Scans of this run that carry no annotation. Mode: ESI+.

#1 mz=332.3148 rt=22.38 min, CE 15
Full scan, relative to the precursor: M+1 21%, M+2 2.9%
+++ (>20%):
91.050; 240.256; 332.314
++ (5-20%):
117.064; 119.081; 241.261
+ (<5%):
58.062; 65.036; 79.051; 88.070; 92.054; 94.063; 104.057; 136.109; 142.927; 152.100; 212.224; 212.231; 214.241; 240.856; 242.262; 255.774; 263.999; 271.735; 312.987; 321.370; 321.672

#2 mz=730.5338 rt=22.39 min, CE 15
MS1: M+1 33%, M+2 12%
+++ (>20%):
56.069; 77.980; 105.066; 134.085; 148.827; 153.034; 189.053; 206.955; 329.173; 353.138; 358.946; 372.140; 380.300; 418.317; 422.069; 446.698; 462.396; 463.252; 469.411; 487.542; 507.267; 515.606; 528.243; 535.303; 597.203; 608.032; 610.328; 611.327; 614.130; 616.393; 646.295; 675.365; 684.228; 695.096; 721.467; 730.534

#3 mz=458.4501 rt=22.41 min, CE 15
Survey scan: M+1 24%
+++ (>20%):
212.228; 366.391; 458.447
++ (5-20%):
63.911; 74.042; 102.100; 108.079; 140.972; 143.052; 148.052; 153.069; 154.150; 176.014; 188.879; 189.977; 213.233; 230.217; 256.003; 267.142; 278.720; 295.934; 302.768; 322.830; 330.860; 333.651; 343.681; 366.381; 366.398; 367.392; 374.028; 375.952; 406.196; 411.096; 416.005; 437.963; 454.131

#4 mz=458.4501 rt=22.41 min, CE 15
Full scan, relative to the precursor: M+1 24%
+++ (>20%):
366.393; 458.449
++ (5-20%):
58.063; 105.006; 212.229; 366.387; 367.398; 368.400; 409.808; 445.920; 454.439
+ (<5%):
53.937; 83.908; 89.056; 91.044; 91.050; 97.980; 198.209; 213.228; 239.266; 242.199; 284.996; 296.905; 355.224; 364.294; 369.946; 391.164; 391.710; 393.122; 425.516; 434.134; 437.494; 448.065

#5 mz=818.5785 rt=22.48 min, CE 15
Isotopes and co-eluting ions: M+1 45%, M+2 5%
+++ (>20%):
120.859; 165.101; 192.225; 230.953; 244.030; 262.935; 339.205; 359.919; 430.449; 460.313; 464.869; 506.607; 530.090; 532.073; 559.870; 566.865; 584.476; 614.418; 619.325; 626.092; 646.497; 652.663; 657.563; 672.888; 680.753; 682.499; 693.415; 698.245; 725.052; 729.378; 730.512; 780.610; 782.390; 802.560; 818.579
++ (5-20%):
285.024

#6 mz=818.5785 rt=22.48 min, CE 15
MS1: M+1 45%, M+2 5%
+++ (>20%):
818.576
++ (5-20%):
57.956; 83.081; 85.098; 117.085; 133.079; 133.098; 175.093; 221.126; 302.999; 346.097; 376.776; 408.957; 409.783; 448.139; 501.127; 502.935; 504.393; 543.281; 543.324; 553.018; 593.115; 622.832; 678.659; 684.133; 730.196; 755.328; 760.133; 765.021; 784.447; 801.553; 802.544; 803.437; 810.021; 813.441; 814.180

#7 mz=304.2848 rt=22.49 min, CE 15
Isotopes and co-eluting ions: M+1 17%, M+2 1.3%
+++ (>20%):
91.050; 212.225; 304.285
++ (5-20%):
92.055; 126.893; 137.938; 171.953; 213.228; 217.942; 227.031; 257.091; 265.087; 292.313; 293.711; 298.134
+ (<5%):
80.046; 85.121; 95.067; 128.898; 131.126; 144.967; 150.817; 151.981; 164.926; 180.084; 182.803; 193.125; 204.152; 206.864; 219.019; 228.194; 244.086; 281.768; 281.895; 288.805; 299.890

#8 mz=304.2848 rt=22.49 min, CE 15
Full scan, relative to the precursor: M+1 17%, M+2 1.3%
+++ (>20%):
212.228; 304.286
++ (5-20%):
69.067; 91.048; 228.070; 279.013; 292.706
+ (<5%):
91.052; 92.055; 104.875; 213.229; 213.235; 271.893

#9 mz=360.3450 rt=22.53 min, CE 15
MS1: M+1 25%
+++ (>20%):
268.286; 360.345
++ (5-20%):
91.049; 269.289
+ (<5%):
70.989; 83.880; 92.053; 137.016; 157.171; 161.903; 195.805; 214.844; 220.850; 231.037; 246.286; 255.882; 258.175; 260.920; 268.855; 270.294; 298.830; 299.184; 306.067; 311.148; 312.878; 313.851; 327.171

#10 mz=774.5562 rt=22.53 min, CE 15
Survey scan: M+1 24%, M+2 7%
+++ (>20%):
178.784; 432.299; 757.525; 774.548; 774.561
++ (5-20%):
57.067; 85.096; 105.064; 113.118; 165.156; 226.955; 243.220; 251.132; 264.821; 269.142; 287.250; 329.167; 347.171; 355.338; 386.032; 417.261; 450.094; 461.103; 498.863; 528.243; 533.155; 581.258; 608.021; 655.340; 655.354; 655.795; 666.380; 668.153; 743.997; 758.551; 760.401

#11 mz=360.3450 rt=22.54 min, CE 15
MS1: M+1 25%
+++ (>20%):
268.287; 360.345
++ (5-20%):
91.051; 269.289
+ (<5%):
58.064; 83.939; 92.054; 149.017; 174.125; 223.982; 232.743; 240.257; 270.295; 271.179; 278.285; 288.019; 292.168; 329.842

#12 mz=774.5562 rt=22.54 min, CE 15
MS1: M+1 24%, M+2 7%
+++ (>20%):
774.557
++ (5-20%):
71.081; 89.056; 99.113; 134.084; 193.010; 225.113; 279.162; 312.167; 334.873; 357.065; 372.215; 463.248; 503.001; 554.088; 579.236; 601.105; 757.527; 758.531
+ (<5%):
70.070; 101.057; 105.066; 133.081; 135.077; 253.145; 296.809; 341.003; 350.780; 433.205; 441.010; 477.262; 511.565; 551.288; 633.648; 723.418; 759.406

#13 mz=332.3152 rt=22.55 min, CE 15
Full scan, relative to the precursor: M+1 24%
+++ (>20%):
240.259; 332.315
++ (5-20%):
91.051; 102.928; 117.063; 241.260
+ (<5%):
58.063; 70.913; 72.004; 85.998; 92.053; 96.958; 119.909; 122.092; 123.083; 130.853; 134.089; 163.022; 199.958; 214.234; 237.827; 242.167; 243.062; 244.935; 264.732; 272.207; 285.764; 288.990; 289.027; 295.246; 297.224; 319.784; 321.897; 325.196; 328.274; 328.767

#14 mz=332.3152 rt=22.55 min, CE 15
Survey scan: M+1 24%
+++ (>20%):
91.051; 240.257; 332.315
++ (5-20%):
119.080; 241.262
+ (<5%):
58.062; 92.055; 95.932; 103.051; 117.064; 170.165; 240.791; 262.850; 275.882; 285.079; 321.167

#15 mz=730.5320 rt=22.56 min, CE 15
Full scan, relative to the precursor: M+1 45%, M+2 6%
+++ (>20%):
57.963; 81.892; 105.069; 131.850; 238.864; 255.948; 257.156; 329.743; 400.336; 407.250; 436.201; 480.981; 508.611; 544.076; 559.549; 575.091; 591.282; 594.745; 603.986; 608.541; 613.506; 657.890; 662.874; 669.872; 671.487; 704.820; 719.493; 727.378; 730.530
++ (5-20%):
438.054; 452.820; 483.362; 525.718; 528.634; 558.630; 661.547

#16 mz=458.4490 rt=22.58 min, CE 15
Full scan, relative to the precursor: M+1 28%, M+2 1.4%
+++ (>20%):
212.226; 366.391; 458.447
++ (5-20%):
113.944; 119.058; 137.084; 147.912; 154.185; 168.939; 202.788; 209.078; 213.231; 230.981; 266.075; 275.225; 300.236; 320.846; 358.260; 360.428; 360.773; 367.403; 377.356; 433.133; 439.887; 445.100
+ (<5%):
89.031; 149.854; 205.955; 209.165; 225.286; 233.859; 247.251; 293.757; 316.386; 330.781; 365.165

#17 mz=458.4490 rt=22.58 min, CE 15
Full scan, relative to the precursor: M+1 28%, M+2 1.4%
+++ (>20%):
366.392; 458.448
++ (5-20%):
190.839; 198.215; 212.226; 294.930; 342.363; 363.737; 367.040; 367.399; 401.255; 420.145
+ (<5%):
91.050; 99.004; 145.095; 157.190; 164.833; 213.229; 217.161; 268.286; 281.981; 287.854; 289.832; 291.182; 344.955; 353.002; 358.750; 367.163; 367.387; 373.999; 383.323; 438.380; 440.074

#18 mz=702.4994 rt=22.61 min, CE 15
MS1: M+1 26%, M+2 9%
+++ (>20%):
57.039; 79.921; 98.127; 129.957; 138.851; 232.830; 268.779; 304.070; 358.369; 363.295; 366.031; 391.466; 392.396; 410.419; 427.871; 435.831; 463.936; 465.395; 470.556; 484.784; 486.779; 513.364; 547.420; 559.668; 570.753; 581.205; 589.114; 599.293; 626.026; 629.783; 632.560; 666.595; 668.335; 676.064; 697.567; 702.506

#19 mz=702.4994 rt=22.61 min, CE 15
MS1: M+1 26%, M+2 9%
+++ (>20%):
106.902; 211.967; 221.129; 227.194; 328.190; 355.052; 386.000; 409.326; 451.428; 467.809; 483.214; 581.479; 597.208; 611.736; 613.850; 622.114; 628.836; 645.073; 662.561; 668.863; 684.408; 685.461; 685.482; 693.387; 702.501
++ (5-20%):
169.074; 193.220; 315.280; 402.423; 415.157; 524.726; 527.313; 537.251; 562.516; 677.615; 685.432

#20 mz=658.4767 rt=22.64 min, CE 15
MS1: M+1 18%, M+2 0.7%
+++ (>20%):
77.011; 160.076; 241.917; 289.297; 304.718; 305.381; 319.258; 336.408; 379.183; 385.024; 416.797; 420.210; 420.463; 437.203; 444.326; 449.456; 497.831; 504.590; 511.525; 514.718; 524.759; 528.483; 547.300; 590.936; 591.015; 592.263; 593.019; 605.582; 611.091; 625.237; 630.310; 641.451; 642.170; 652.833; 658.470; 658.484

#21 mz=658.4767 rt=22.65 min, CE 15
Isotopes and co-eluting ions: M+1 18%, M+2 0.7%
+++ (>20%):
88.071; 93.008; 111.111; 125.849; 133.080; 177.102; 202.016; 234.878; 243.843; 249.934; 275.225; 291.214; 317.991; 350.690; 375.682; 398.653; 443.065; 459.757; 460.256; 479.451; 493.674; 532.259; 553.398; 584.501; 607.623; 633.707; 636.332; 639.411; 641.447; 641.460; 643.895; 658.479

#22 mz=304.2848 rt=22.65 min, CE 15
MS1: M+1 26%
+++ (>20%):
91.051; 212.227; 304.285
++ (5-20%):
65.035; 75.016; 79.057; 143.089; 171.209; 192.907; 204.165; 206.214; 213.227; 226.998; 231.845; 233.079; 233.759; 234.845; 239.867; 248.988; 251.940; 263.081; 273.845; 275.199; 277.889; 283.265; 291.783
+ (<5%):
92.102; 109.064; 139.040; 186.011; 186.165; 202.852; 208.781; 221.248; 256.030; 268.288

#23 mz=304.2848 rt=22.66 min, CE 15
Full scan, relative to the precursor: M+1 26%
+++ (>20%):
91.049; 212.228; 259.056; 304.283; 304.289
++ (5-20%):
55.050; 92.053; 108.059; 187.204; 191.785; 245.799; 248.984; 260.171
+ (<5%):
73.047; 213.232

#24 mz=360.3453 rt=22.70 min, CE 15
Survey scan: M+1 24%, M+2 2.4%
+++ (>20%):
268.286; 360.345
++ (5-20%):
91.051; 268.292; 269.289
+ (<5%):
51.936; 56.918; 58.064; 63.932; 79.106; 85.015; 117.064; 118.958; 126.933; 140.989; 146.075; 155.017; 171.997; 204.987; 242.783; 243.949; 268.060; 270.293; 274.221; 275.036; 277.052; 281.263; 281.834; 284.353; 291.268; 300.864; 303.996; 322.853; 335.008; 350.168; 353.388

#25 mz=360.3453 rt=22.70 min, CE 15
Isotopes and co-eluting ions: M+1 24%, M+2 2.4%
+++ (>20%):
91.051; 268.287; 360.345
++ (5-20%):
269.289
+ (<5%):
92.052; 95.109; 121.026; 135.000; 136.105; 171.803; 205.081; 221.829; 269.282; 286.295; 297.178; 300.740; 307.739; 325.169; 347.810; 351.347

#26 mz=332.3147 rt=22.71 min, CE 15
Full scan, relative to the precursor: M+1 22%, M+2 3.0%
+++ (>20%):
91.050; 119.080; 240.256; 332.316
++ (5-20%):
241.259
+ (<5%):
61.045; 89.035; 94.042; 104.055; 109.958; 110.998; 115.050; 118.095; 120.076; 120.086; 131.073; 131.914; 148.089; 180.822; 186.066; 210.925; 214.243; 231.077; 241.073; 245.070; 249.184; 253.249; 256.323; 259.960; 278.282; 278.343; 286.010; 300.959; 309.032; 320.785; 326.377

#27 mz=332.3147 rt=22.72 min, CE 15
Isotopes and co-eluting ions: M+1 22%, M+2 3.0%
+++ (>20%):
240.257; 332.315
++ (5-20%):
91.051; 119.080
+ (<5%):
77.035; 92.053; 115.048; 117.064; 120.084; 212.228; 214.022; 241.259; 241.268; 253.722; 269.985; 271.859; 300.028; 320.994; 328.232

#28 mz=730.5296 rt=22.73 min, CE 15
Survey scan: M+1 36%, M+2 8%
+++ (>20%):
72.089; 128.881; 133.079; 137.057; 157.092; 197.964; 289.068; 360.014; 387.865; 455.367; 497.015; 568.944; 707.386; 715.768; 730.528
++ (5-20%):
57.899; 85.097; 89.054; 199.961; 249.283; 293.872; 321.936; 352.403; 358.963; 379.048; 381.190; 441.079; 518.389; 521.372; 539.361; 541.291; 574.187; 614.721; 696.438; 709.247; 720.423

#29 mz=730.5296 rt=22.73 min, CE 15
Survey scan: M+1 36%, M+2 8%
+++ (>20%):
388.455; 532.501; 684.323; 713.513; 715.521; 730.528
++ (5-20%):
89.053; 94.900; 108.988; 134.083; 174.788; 181.094; 244.225; 320.129; 329.242; 349.942; 358.948; 392.467; 403.228; 417.498; 507.273; 520.225; 521.368; 535.213; 611.641; 613.498; 641.344; 656.461; 665.918; 670.634; 671.049; 676.688; 690.178; 715.937; 716.103; 719.874

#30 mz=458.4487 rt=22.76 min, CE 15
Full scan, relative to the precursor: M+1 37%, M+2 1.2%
+++ (>20%):
326.741; 366.391; 458.449
++ (5-20%):
73.967; 79.030; 140.907; 188.199; 208.950; 212.222; 212.228; 213.230; 214.236; 216.122; 249.172; 270.226; 285.209; 302.849; 323.006; 337.141; 342.111; 347.119; 358.284; 366.896; 367.391; 367.400; 370.847; 390.443; 395.657; 398.047; 405.959; 409.363; 426.228; 426.689; 428.089; 428.659; 455.980

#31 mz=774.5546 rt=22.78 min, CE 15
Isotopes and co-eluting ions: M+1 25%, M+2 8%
+++ (>20%):
125.129; 203.016; 496.369; 501.454; 516.264; 554.924; 648.101; 774.551
++ (5-20%):
145.900; 227.810; 244.056; 380.837; 385.309; 474.987; 476.848; 479.288; 493.359; 503.488; 518.163; 544.081; 550.242; 568.556; 571.462; 590.782; 594.549; 623.201; 629.825; 653.740; 668.022; 688.871; 689.623; 699.768; 730.648; 740.625; 759.492; 770.485

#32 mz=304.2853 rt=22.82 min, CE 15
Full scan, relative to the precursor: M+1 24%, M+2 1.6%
+++ (>20%):
55.064; 57.962; 91.049; 212.226; 304.285
++ (5-20%):
53.054; 53.957; 78.004; 83.952; 92.056; 95.874; 102.086; 117.945; 120.969; 128.855; 129.984; 140.880; 141.081; 143.898; 146.901; 168.794; 194.178; 199.890; 213.880; 216.902; 217.878; 230.253; 231.110; 239.058; 253.834; 256.808; 262.019; 269.230; 292.028; 293.068; 296.201

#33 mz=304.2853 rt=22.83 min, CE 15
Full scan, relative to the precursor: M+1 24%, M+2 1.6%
+++ (>20%):
91.050; 212.226; 287.761; 304.285
++ (5-20%):
58.064; 65.038; 160.103; 214.230; 218.110; 265.244; 291.145; 296.022
+ (<5%):
202.071

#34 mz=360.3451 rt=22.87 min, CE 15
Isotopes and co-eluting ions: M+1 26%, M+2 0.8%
+++ (>20%):
268.286; 360.345
++ (5-20%):
91.051; 269.291
+ (<5%):
52.901; 56.954; 71.029; 79.046; 110.900; 145.054; 146.101; 155.874; 238.759; 245.002; 248.018; 268.264; 269.295; 283.098; 288.752; 290.204; 290.223; 292.803; 293.332; 302.995; 307.133; 309.050; 311.799; 319.314; 328.165; 329.393; 331.797; 331.937; 341.162; 348.416; 349.152; 352.399

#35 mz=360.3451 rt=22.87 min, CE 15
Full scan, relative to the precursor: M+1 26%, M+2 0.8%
+++ (>20%):
268.286; 360.345
++ (5-20%):
91.052; 269.290
+ (<5%):
59.937; 65.036; 92.053; 108.134; 134.136; 180.966; 193.095; 242.187; 253.263; 270.291; 283.039; 291.127; 295.238; 297.165; 310.904; 312.277; 333.351

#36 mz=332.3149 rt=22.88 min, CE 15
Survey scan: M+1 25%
+++ (>20%):
91.050; 119.081; 240.257; 332.316
++ (5-20%):
117.067; 185.203; 241.263; 301.043
+ (<5%):
68.935; 87.110; 103.049; 104.989; 106.891; 120.085; 124.877; 134.089; 144.074; 147.146; 149.944; 155.174; 157.862; 175.135; 177.814; 184.154; 208.875; 210.989; 212.226; 216.809; 224.028; 239.088; 239.756; 240.090; 246.732; 272.807; 324.231; 330.350

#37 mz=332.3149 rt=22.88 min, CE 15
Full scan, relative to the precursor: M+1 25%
+++ (>20%):
91.050; 240.256; 332.315
++ (5-20%):
119.081; 120.083; 212.229; 241.261
+ (<5%):
63.907; 74.930; 75.877; 92.056; 114.125; 116.053; 117.064; 118.066; 119.969; 133.972; 146.871; 148.928; 159.111; 192.040; 212.222; 214.242; 215.243; 224.846; 236.883; 240.968; 241.237; 248.063; 249.229; 267.700; 300.835; 301.193; 309.703; 326.813

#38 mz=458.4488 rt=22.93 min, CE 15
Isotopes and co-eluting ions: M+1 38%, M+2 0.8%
+++ (>20%):
212.230; 366.391; 458.447
++ (5-20%):
131.033; 158.174; 159.937; 161.094; 198.210; 213.860; 242.855; 249.167; 278.969; 304.780; 326.080; 326.274; 340.730; 346.053; 357.422; 366.398; 367.391; 390.410; 397.217; 398.254; 436.107; 449.377
+ (<5%):
51.902; 193.194; 233.891; 237.190; 330.783; 346.878; 407.076; 412.656; 437.707; 439.530; 450.958

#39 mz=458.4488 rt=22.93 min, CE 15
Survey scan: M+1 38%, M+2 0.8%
+++ (>20%):
212.227; 366.391; 458.449
++ (5-20%):
91.051; 140.842; 213.233; 216.855; 249.735; 258.939; 315.047; 367.390; 367.407; 370.207; 377.657; 379.329; 382.314; 383.133; 420.047; 426.783; 452.852
+ (<5%):
58.063; 92.056; 97.928; 106.958; 138.957; 152.020; 193.086; 205.880; 213.759; 276.188; 324.355; 393.332; 396.068; 401.323; 437.272; 446.941

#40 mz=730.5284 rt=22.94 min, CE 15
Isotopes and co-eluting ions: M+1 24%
+++ (>20%):
76.955; 128.869; 208.793; 209.806; 269.701; 305.962; 348.971; 358.961; 381.696; 393.460; 445.128; 474.311; 488.474; 500.745; 505.860; 522.646; 531.901; 537.014; 554.074; 575.796; 580.473; 623.493; 626.578; 656.142; 675.075; 676.938; 697.978; 722.457; 723.378; 724.090; 730.518; 730.532
++ (5-20%):
452.454; 512.196; 522.269; 586.581

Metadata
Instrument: Waters SYNAPT G2-S
